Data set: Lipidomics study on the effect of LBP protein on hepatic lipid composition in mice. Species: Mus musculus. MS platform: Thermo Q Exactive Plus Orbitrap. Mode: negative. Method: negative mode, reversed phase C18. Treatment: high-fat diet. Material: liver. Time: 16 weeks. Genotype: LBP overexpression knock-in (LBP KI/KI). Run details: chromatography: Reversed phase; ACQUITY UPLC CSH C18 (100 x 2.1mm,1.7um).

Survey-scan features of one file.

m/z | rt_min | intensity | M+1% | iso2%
730.820 | 20.66 | 2.1e5 | - | -
522.911 | 20.66 | 1.7e5 | - | -
662.837 | 20.66 | 1.7e5 | - | -
934.784 | 20.66 | 1.6e5 | 39 | -
758.863 | 20.66 | 1.5e5 | - | -
756.818 | 20.66 | 9.3e4 | - | -
698.865 | 20.66 | 8.8e4 | - | -
766.851 | 20.66 | 8.7e4 | - | -
611.858 | 20.66 | 8.2e4 | - | -
496.946 | 20.66 | 8.0e4 | - | -
896.810 | 20.66 | 8.0e4 | - | -
912.787 | 20.66 | 7.3e4 | - | -
883.806 | 20.66 | 6.8e4 | - | -
803.817 | 20.66 | 6.4e4 | 82 | -
540.901 | 20.66 | 6.1e4 | - | -
810.835 | 20.66 | 6.0e4 | - | -
915.795 | 20.66 | 5.8e4 | - | -
384.948 | 20.66 | 5.7e4 | - | -
723.814 | 20.66 | 5.7e4 | - | -
761.837 | 20.66 | 5.4e4 | - | -
499.915 | 20.66 | 5.4e4 | - | -
431.927 | 20.66 | 5.3e4 | - | -
868.794 | 20.66 | 5.2e4 | - | -
1000.761 | 20.66 | 5.2e4 | - | -
755.853 | 20.66 | 5.2e4 | - | -
1126.772 | 20.66 | 4.9e4 | - | -
729.848 | 20.66 | 4.8e4 | - | -
386.128 | 20.66 | 4.0e4 | - | -
700.907 | 20.66 | 3.7e4 | - | -
332.920 | 20.68 | 2.1e5 | - | -
870.799 | 20.68 | 2.1e5 | 39 | -
866.796 | 20.68 | 1.9e5 | - | -
702.874 | 20.68 | 1.9e5 | 30 | -
798.808 | 20.68 | 1.8e5 | - | -
594.852 | 20.68 | 1.6e5 | - | -
938.787 | 20.68 | 1.5e5 | 39 | -
747.833 | 20.68 | 1.1e5 | - | -
990.800 | 20.68 | 1.1e5 | - | -
1006.774 | 20.68 | 8.8e4 | - | -
950.760 | 20.68 | 8.3e4 | - | -
